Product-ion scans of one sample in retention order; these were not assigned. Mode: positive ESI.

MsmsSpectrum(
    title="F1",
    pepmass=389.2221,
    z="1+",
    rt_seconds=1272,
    peaks=[(128.9997, 19), (263.1182, 6), (270.2255, 8), (288.2253, 6), (298.3206, 17), (299.2790, 7), (314.2309, 6), (315.1509, 44), (329.2158, 8), (332.2431, 56), (333.1402, 100), (334.1981, 8), (343.2546, 10), (353.1931, 10), (361.2701, 9), (370.2900, 18), (371.2098, 67), (372.1996, 10)]
)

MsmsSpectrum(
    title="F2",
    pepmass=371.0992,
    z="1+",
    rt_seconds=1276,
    peaks=[(91.0572, 12), (149.0446, 3), (266.9980, 5), (268.9774, 8), (281.0504, 3), (285.0086, 100), (299.0606, 5), (315.1581, 14), (339.0374, 2), (353.2489, 3), (355.0687, 37)]
)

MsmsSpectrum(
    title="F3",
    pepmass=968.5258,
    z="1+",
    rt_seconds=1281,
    peaks=[(289.2233, 9), (419.3653, 6), (493.3395, 4), (573.3072, 22), (703.3715, 100), (705.4001, 3), (759.5120, 5), (817.4482, 28), (835.4968, 7), (853.5998, 3), (857.5535, 42), (883.3923, 3), (908.6196, 3), (933.6894, 4), (949.9164, 3), (950.6866, 13), (951.5898, 53), (952.6719, 2)]
)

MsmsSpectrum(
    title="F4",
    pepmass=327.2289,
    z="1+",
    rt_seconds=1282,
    peaks=[(135.0627, 13), (197.1011, 6), (215.0723, 24), (229.2309, 6), (243.1210, 6), (245.1185, 7), (250.9742, 15), (253.1890, 10), (265.2115, 6), (271.1404, 66), (281.1926, 12), (283.1842, 6), (285.1751, 11), (298.2793, 23), (299.3181, 20), (308.2692, 19), (309.2308, 100), (310.2733, 16)]
)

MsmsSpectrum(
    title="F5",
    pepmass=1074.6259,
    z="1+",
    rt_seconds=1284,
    peaks=[(265.1400, 6), (498.5076, 7), (549.3870, 24), (617.4594, 6), (637.3481, 5), (747.3130, 5), (777.4481, 5), (793.5137, 5), (833.5483, 100), (853.5715, 5), (1011.6416, 6), (1014.6884, 9), (1025.6971, 5), (1039.6322, 12), (1053.8564, 5), (1057.0426, 12), (1057.6741, 16), (1058.4200, 5)]
)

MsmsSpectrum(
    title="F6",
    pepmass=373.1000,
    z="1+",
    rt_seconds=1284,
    peaks=[(91.0570, 12), (130.0856, 5), (139.0722, 11), (151.0716, 16), (209.1483, 10), (221.1499, 100), (233.1519, 10), (269.2478, 7), (285.0074, 15), (287.0053, 57), (291.2276, 45), (303.2280, 64), (316.1595, 10), (317.1314, 7), (317.1724, 8), (327.2279, 22), (331.1780, 6), (357.0653, 10)]
)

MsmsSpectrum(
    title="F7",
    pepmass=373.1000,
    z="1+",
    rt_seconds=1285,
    peaks=[(271.2354, 2), (288.3101, 2), (303.1949, 9), (316.1630, 4), (317.1715, 9), (327.2179, 7), (345.2316, 2), (354.2908, 4), (355.2414, 17), (356.3355, 5), (357.0506, 100)]
)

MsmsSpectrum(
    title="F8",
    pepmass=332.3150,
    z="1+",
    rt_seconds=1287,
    peaks=[(74.0804, 5), (86.0687, 4), (88.0824, 4), (91.1266, 4), (118.0558, 4), (122.0372, 100), (240.2739, 16), (261.2071, 4), (270.2182, 13), (271.3044, 10), (275.1786, 4), (276.1595, 7), (284.2517, 79), (288.2803, 6), (296.1617, 6), (313.3146, 6), (314.2431, 77), (315.2078, 14)]
)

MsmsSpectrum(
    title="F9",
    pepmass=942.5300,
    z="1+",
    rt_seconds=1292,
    peaks=[(289.2672, 2), (573.4446, 5), (659.4127, 3), (677.3571, 13), (682.5858, 4), (827.5795, 16), (907.5081, 100), (924.4614, 7), (925.5744, 3)]
)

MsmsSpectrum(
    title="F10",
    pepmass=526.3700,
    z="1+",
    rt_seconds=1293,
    peaks=[(184.0433, 26), (185.0330, 9), (186.0387, 3), (211.0520, 2), (270.2393, 14), (271.2296, 18), (272.2270, 2), (344.1948, 2), (385.2353, 8), (506.3753, 3), (507.3806, 100), (508.3728, 81), (509.3888, 11)]
)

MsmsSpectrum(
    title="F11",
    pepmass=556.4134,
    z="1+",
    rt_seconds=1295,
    peaks=[(197.0305, 4), (241.0486, 2), (270.2236, 100), (271.0895, 2), (286.3028, 2), (297.1151, 67), (304.2278, 3), (374.1848, 11), (415.2675, 11), (500.3196, 3), (538.3301, 9), (539.3644, 9)]
)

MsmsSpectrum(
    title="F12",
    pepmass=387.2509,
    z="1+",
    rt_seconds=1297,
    peaks=[(91.0538, 2), (95.0854, 2), (233.1527, 7), (245.1496, 3), (270.2775, 3), (327.2279, 100), (330.2980, 3), (331.1479, 5), (341.2095, 2), (349.2139, 2), (351.2031, 3)]
)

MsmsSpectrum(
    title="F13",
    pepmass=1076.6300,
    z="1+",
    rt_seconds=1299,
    peaks=[(265.1423, 7), (266.2597, 4), (549.2554, 12), (550.3091, 18), (551.3339, 11), (833.4039, 12), (834.4668, 47), (835.4625, 100), (1058.2693, 6), (1059.5247, 14)]
)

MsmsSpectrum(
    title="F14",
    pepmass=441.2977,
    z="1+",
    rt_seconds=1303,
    peaks=[(109.0941, 9), (175.0102, 8), (195.0859, 40), (231.1092, 72), (273.0883, 16), (288.2555, 10), (315.1553, 65), (329.1706, 61), (339.2089, 12), (357.2244, 15), (367.2105, 17), (368.2451, 100), (380.3015, 10), (385.2237, 81), (395.2620, 10), (413.2950, 11), (423.2860, 45), (424.2613, 23)]
)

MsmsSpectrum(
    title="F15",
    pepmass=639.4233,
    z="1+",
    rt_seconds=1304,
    peaks=[(183.9944, 5), (259.1505, 4), (298.3074, 4), (323.2364, 6), (324.2657, 19), (379.1915, 6), (498.3584, 9), (527.2631, 7), (579.0980, 6), (582.2664, 15), (583.2659, 100), (584.3273, 10), (603.3525, 4), (604.2585, 4), (621.3195, 42), (622.3306, 15), (630.2649, 5), (639.4218, 52)]
)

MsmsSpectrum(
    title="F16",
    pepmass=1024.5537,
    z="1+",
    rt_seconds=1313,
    peaks=[(289.1445, 5), (475.2606, 32), (493.3209, 5), (573.3283, 26), (741.3734, 67), (759.4079, 100), (817.5104, 8), (857.4552, 10), (873.4371, 18), (891.4613, 21), (904.9320, 6), (939.6113, 8), (950.7787, 5), (968.2137, 10), (988.6970, 11), (989.5590, 92), (1006.6815, 28), (1007.6625, 15)]
)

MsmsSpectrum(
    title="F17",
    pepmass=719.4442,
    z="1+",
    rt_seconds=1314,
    peaks=[(267.0545, 2), (366.1709, 3), (368.1147, 3), (478.1113, 6), (488.2230, 21), (516.2054, 13), (534.1720, 21), (544.2682, 100), (544.9303, 4), (572.2924, 3), (582.4460, 3), (590.1481, 5), (600.3667, 20), (638.4243, 3), (656.3958, 10)]
)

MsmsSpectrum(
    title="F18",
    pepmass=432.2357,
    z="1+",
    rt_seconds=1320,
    peaks=[(147.0251, 42), (171.0913, 21), (172.0917, 19), (273.1852, 100), (315.2504, 26), (316.2951, 12), (320.8890, 25), (322.8882, 19), (329.2347, 27), (330.2206, 21), (349.2726, 14), (361.2665, 52), (362.2907, 15), (369.2695, 16), (376.2128, 14), (385.3026, 16), (414.2509, 45), (415.2375, 71)]
)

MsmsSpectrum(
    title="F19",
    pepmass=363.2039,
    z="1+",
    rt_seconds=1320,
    peaks=[(251.0458, 54), (307.1080, 43), (327.2280, 33), (363.2039, 100)]
)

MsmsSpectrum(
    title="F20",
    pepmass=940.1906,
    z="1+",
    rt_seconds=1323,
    peaks=[(339.9683, 8), (566.1456, 100), (584.1218, 13), (923.0869, 10)]
)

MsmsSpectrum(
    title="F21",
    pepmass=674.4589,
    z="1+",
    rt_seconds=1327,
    peaks=[(165.0537, 6), (184.0725, 100), (203.1283, 3), (215.0883, 16), (216.0916, 5), (221.1152, 4), (251.1266, 25), (267.1214, 31), (307.1893, 11), (323.1832, 14), (415.1726, 15), (433.1835, 8), (471.2323, 3), (546.9241, 3), (596.9384, 6), (598.9217, 4), (657.9035, 9), (658.8971, 6)]
)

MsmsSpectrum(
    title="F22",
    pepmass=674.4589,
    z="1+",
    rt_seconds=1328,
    peaks=[(184.0049, 6), (433.2086, 6), (489.2039, 39), (527.2249, 5), (545.2643, 100), (583.4166, 3), (601.2366, 19), (614.2913, 2), (639.4648, 5), (644.6830, 2), (656.3071, 17), (657.4011, 17)]
)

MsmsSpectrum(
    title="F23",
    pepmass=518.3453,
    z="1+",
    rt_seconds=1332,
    peaks=[(262.1923, 67), (280.2705, 9), (371.0914, 7), (389.2346, 9), (399.2728, 13), (429.2809, 7), (443.3156, 8), (445.2287, 26), (459.4032, 12), (461.3398, 20), (462.2688, 56), (463.1600, 6), (472.2849, 26), (483.3812, 29), (488.3577, 10), (500.4343, 100), (501.2746, 47), (507.6548, 7)]
)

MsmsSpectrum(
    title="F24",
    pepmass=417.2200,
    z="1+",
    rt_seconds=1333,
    peaks=[(119.0287, 3), (120.0358, 2), (121.0156, 3), (129.0336, 19), (297.0895, 8), (305.0959, 3), (311.1185, 8), (323.1261, 4), (343.1547, 3), (347.1195, 7), (361.1096, 100), (361.7293, 4), (375.1619, 6), (389.2018, 83), (389.9269, 3), (399.2215, 22), (417.2226, 5)]
)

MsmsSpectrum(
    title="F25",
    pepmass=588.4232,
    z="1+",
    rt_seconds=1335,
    peaks=[(132.0786, 10), (304.3004, 10), (342.4202, 9), (425.3055, 12), (441.3498, 11), (447.3267, 16), (459.3469, 42), (473.3434, 9), (485.3699, 9), (515.3429, 13), (517.4105, 9), (532.3452, 26), (545.2895, 8), (552.5739, 19), (553.3716, 32), (570.3394, 54), (571.3395, 100), (579.0964, 9)]
)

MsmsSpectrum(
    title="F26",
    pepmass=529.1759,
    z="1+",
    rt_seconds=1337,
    peaks=[(155.0670, 6), (269.1692, 4), (270.2214, 3), (315.1754, 4), (329.1710, 4), (339.9495, 9), (387.2651, 10), (388.2776, 8), (399.0313, 3), (403.2904, 5), (455.3041, 19), (456.3675, 4), (472.3179, 4), (473.2844, 67), (493.3654, 3), (510.3980, 10), (511.5084, 34), (512.1751, 100)]
)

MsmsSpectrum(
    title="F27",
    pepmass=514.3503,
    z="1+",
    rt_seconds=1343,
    peaks=[(145.0485, 6), (165.0894, 5), (227.1278, 4), (270.2061, 15), (270.2778, 100), (271.2809, 16), (288.2885, 16), (298.3104, 4), (304.2847, 4), (311.1260, 7), (329.1371, 13), (367.1892, 8), (385.1980, 20), (399.3217, 21), (400.3233, 11), (441.2589, 11), (443.3468, 23), (444.3501, 13)]
)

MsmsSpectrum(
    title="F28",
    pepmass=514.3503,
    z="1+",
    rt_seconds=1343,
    peaks=[(270.2327, 27), (271.2311, 6), (288.2415, 7), (304.3599, 3), (385.1531, 6), (399.2935, 7), (400.3987, 3), (441.2387, 100), (443.3394, 14), (444.3397, 5), (458.2348, 7), (469.3374, 5), (478.2980, 2), (479.3007, 4), (495.4069, 5), (496.4384, 19), (497.3121, 34), (505.5242, 9)]
)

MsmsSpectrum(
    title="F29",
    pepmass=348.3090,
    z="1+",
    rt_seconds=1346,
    peaks=[(108.0443, 21), (118.0838, 20), (123.1162, 20), (139.1643, 23), (173.8918, 18), (184.0643, 62), (192.7761, 20), (221.1170, 38), (222.1194, 64), (274.0985, 19), (291.1159, 25), (292.0819, 36), (292.2320, 25), (292.3080, 18), (331.2651, 27), (348.3134, 100)]
)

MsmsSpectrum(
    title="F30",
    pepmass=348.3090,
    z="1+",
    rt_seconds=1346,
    peaks=[(89.0252, 8), (133.0737, 17), (151.0561, 70), (152.0466, 23), (184.1327, 11), (213.1437, 8), (222.1664, 17), (260.2016, 20), (277.1059, 24), (278.1279, 88), (279.1685, 9), (286.3507, 27), (291.2030, 37), (292.2063, 53), (302.2170, 10), (313.2497, 10), (330.1984, 100), (331.1931, 42)]
)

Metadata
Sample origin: Homo sapiens
MS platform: LTQ Orbitrap Velos
Preparation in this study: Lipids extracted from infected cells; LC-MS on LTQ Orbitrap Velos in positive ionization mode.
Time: 72 h post-infection
Treatment: icSARS-CoV delta ORF6 mutant infection
Material: cells
Method: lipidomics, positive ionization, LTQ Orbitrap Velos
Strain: 2B4
Dose: MOI 5
Dataset: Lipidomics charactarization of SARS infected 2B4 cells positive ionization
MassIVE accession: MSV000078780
